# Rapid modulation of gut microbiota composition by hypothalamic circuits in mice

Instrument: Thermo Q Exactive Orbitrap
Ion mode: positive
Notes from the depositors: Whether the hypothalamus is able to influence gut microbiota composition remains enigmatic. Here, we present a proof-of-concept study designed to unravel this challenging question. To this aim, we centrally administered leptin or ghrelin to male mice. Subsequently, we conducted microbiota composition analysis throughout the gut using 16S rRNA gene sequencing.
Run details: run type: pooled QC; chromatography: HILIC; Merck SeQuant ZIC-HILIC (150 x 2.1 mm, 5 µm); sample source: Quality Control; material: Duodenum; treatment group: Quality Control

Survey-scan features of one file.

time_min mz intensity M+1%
23.77 75.092 5.4e4 -
23.77 183.010 4.4e4 -
23.77 188.979 3.2e4 -
23.77 180.088 2.9e4 -
23.77 143.959 2.7e4 -
23.77 172.108 2.7e4 -
23.77 393.297 2.4e4 -
23.77 83.070 2.4e4 -
23.82 130.159 8.4e5 -
23.82 184.986 6.2e5 7
23.82 79.990 5.5e5 -
23.82 199.001 2.6e5 -
23.82 226.012 2.5e5 -
23.82 139.988 2.2e5 -
23.82 123.085 1.8e5 -
23.82 201.976 1.8e5 -
23.82 200.997 1.2e5 -
23.82 181.014 1.0e5 -
23.82 243.002 1.0e5 -
23.82 203.971 7.4e4 -
23.82 215.984 6.4e4 -
23.82 211.946 4.4e4 -
23.82 131.533 4.0e4 -
23.82 376.341 3.9e4 -
23.82 217.979 3.5e4 -
23.82 244.998 3.5e4 -
23.82 111.020 3.3e4 -
23.82 174.957 3.1e4 -
23.82 198.004 2.8e4 -
23.88 76.039 1.0e6 -
23.88 83.081 1.3e5 -
23.88 228.007 9.5e4 -
23.88 182.022 3.2e4 -
23.88 390.300 2.8e4 -
23.88 106.039 2.5e4 -
23.93 141.983 8.2e4 -
23.99 110.060 1.2e5 -
23.99 114.035 3.0e4 -
23.99 113.107 2.4e4 -
23.99 159.124 2.4e4 -
24.15 104.071 9.5e5 -
24.31 144.982 1.2e6 -
24.31 88.076 8.8e5 -
24.31 217.155 4.5e4 -
24.31 192.077 3.3e4 -
24.31 292.227 3.2e4 -
24.31 138.043 2.9e4 -
24.31 188.092 2.8e4 -
24.36 83.041 1.3e5 -
24.36 424.305 2.8e4 -
24.41 188.128 2.6e4 -
24.47 114.073 3.7e4 -
24.47 126.103 2.7e4 -
24.47 206.102 2.7e4 -
24.47 91.088 2.6e4 -
24.47 129.105 2.5e4 -
24.52 116.071 1.4e6 -
24.52 130.159 9.1e5 -
24.52 141.113 4.6e5 -
24.52 114.063 1.5e5 -
24.52 114.062 1.4e5 -
24.52 81.043 8.5e4 -
24.52 202.144 2.7e4 -
24.57 79.990 5.1e5 -
24.57 225.207 9.4e4 -
24.63 121.072 2.4e4 -
24.74 195.005 2.5e4 -
24.79 130.159 8.2e5 -
24.79 109.072 2.8e4 -
24.84 95.063 3.4e4 -
24.84 214.118 2.4e4 -
24.90 104.071 1.0e6 -
25.00 88.076 7.1e5 -
25.00 110.060 9.6e4 -
25.00 195.993 4.4e4 -
25.16 79.990 4.2e5 -
25.16 522.515 3.1e4 -
25.22 114.073 2.6e4 -
25.22 152.054 2.5e4 -
25.27 114.034 4.3e4 -
25.32 95.063 3.9e4 -
25.38 182.985 1.1e6 -
25.38 141.113 4.3e5 -
25.38 61.040 2.6e5 -
25.38 141.958 7.3e4 -
25.38 134.966 4.0e4 -
25.38 218.981 4.0e4 -
25.38 658.539 2.7e4 -
25.38 224.892 2.7e4 -
25.38 232.989 2.4e4 -
25.43 79.990 5.3e5 -
25.43 84.057 4.6e5 -
25.43 81.042 1.2e5 -
25.43 240.944 6.1e4 -
25.43 267.962 3.8e4 -
25.48 83.081 1.7e5 -
25.48 274.866 2.7e4 -
25.48 128.143 2.6e4 -
25.54 201.991 8.0e4 -
25.54 183.989 6.2e4 -
25.54 199.917 4.5e4 -
25.54 348.070 3.5e4 -
25.54 105.110 2.5e4 -
25.59 438.321 3.4e4 -
25.59 231.170 3.2e4 -
25.59 195.113 2.6e4 -
25.70 104.071 8.6e5 -
25.70 72.081 3.9e5 -
25.70 114.099 3.7e4 -
25.70 301.885 2.6e4 -
25.70 330.279 2.4e4 -
25.81 179.118 3.3e4 -
25.81 171.993 2.9e4 -
25.81 183.975 2.8e4 -
25.81 212.139 2.6e4 -
25.86 82.048 7.4e5 -
25.86 83.058 3.8e5 -
25.86 60.081 3.0e5 -
25.86 138.995 8.9e4 -
25.86 277.922 8.2e4 -
25.86 154.061 3.6e4 -
25.86 110.027 2.8e4 -
25.86 137.107 2.8e4 -
25.86 91.088 2.5e4 -
25.97 88.076 6.2e5 -
25.97 114.063 1.1e5 -
25.97 257.934 3.6e4 -
26.13 104.071 6.9e5 -
26.13 250.903 7.2e4 -
26.13 506.493 2.7e4 -
26.18 74.096 1.3e6 -
26.18 116.071 1.2e6 -
26.18 182.985 1.2e6 -
26.18 130.159 7.8e5 -
26.18 72.081 4.0e5 -
26.18 95.063 4.9e4 -
26.18 118.066 2.7e4 -
26.18 480.368 2.6e4 -
26.24 79.990 4.7e5 -
26.24 108.068 4.7e5 -
26.24 94.053 4.5e5 -
26.24 192.944 3.7e5 -
26.24 82.053 5.6e4 -
26.24 293.896 5.5e4 -
26.24 114.072 3.6e4 -
26.24 155.974 2.8e4 -
26.24 392.315 2.7e4 -
26.24 202.180 2.4e4 -
26.29 83.040 1.6e5 -
26.29 266.877 4.1e4 -
26.29 232.989 2.5e4 -
26.34 76.039 6.0e5 -
26.34 217.155 4.0e4 -
26.34 192.077 2.7e4 -
26.34 138.043 2.7e4 -
26.34 224.128 2.6e4 -
26.40 104.071 1.3e6 4
26.40 137.046 1.3e6 -
26.40 156.102 2.8e4 -
26.45 85.076 3.0e4 -
26.50 61.040 2.6e5 -
26.50 84.044 4.8e4 -
26.50 224.892 2.9e4 -
26.56 83.058 3.5e5 -
26.56 82.053 6.1e4 -
26.56 124.039 2.8e4 -
26.61 81.025 5.6e4 -
26.66 208.918 1.8e5 -
26.66 424.305 3.1e4 -
26.66 214.253 2.8e4 -
26.66 180.022 2.8e4 -
26.66 369.263 2.6e4 -
26.72 94.053 4.7e5 -
26.77 130.159 7.0e5 -
26.77 79.990 4.4e5 -
26.77 199.975 2.4e5 -
26.77 90.094 3.8e4 -
26.77 164.082 2.5e4 -
26.82 148.993 7.0e5 -
26.82 76.039 5.1e5 -
26.82 96.064 4.6e5 -
26.82 224.012 1.6e5 -
26.82 106.046 1.2e5 -
26.82 164.967 4.3e4 -
26.82 135.079 2.7e4 -
26.82 221.026 2.6e4 -
27.09 74.060 4.1e5 -
27.14 116.071 1.2e6 -
27.14 191.962 3.4e4 -
27.20 74.096 1.1e6 -
27.20 82.048 8.1e5 -
27.20 125.939 4.0e4 -
27.20 83.071 3.8e4 -
27.20 138.906 2.7e4 -
27.20 112.039 2.5e4 -
27.25 114.099 3.8e4 -
27.30 241.002 1.6e5 -
27.30 376.341 3.3e4 -
27.30 194.048 2.6e4 -
27.30 230.211 2.6e4 -
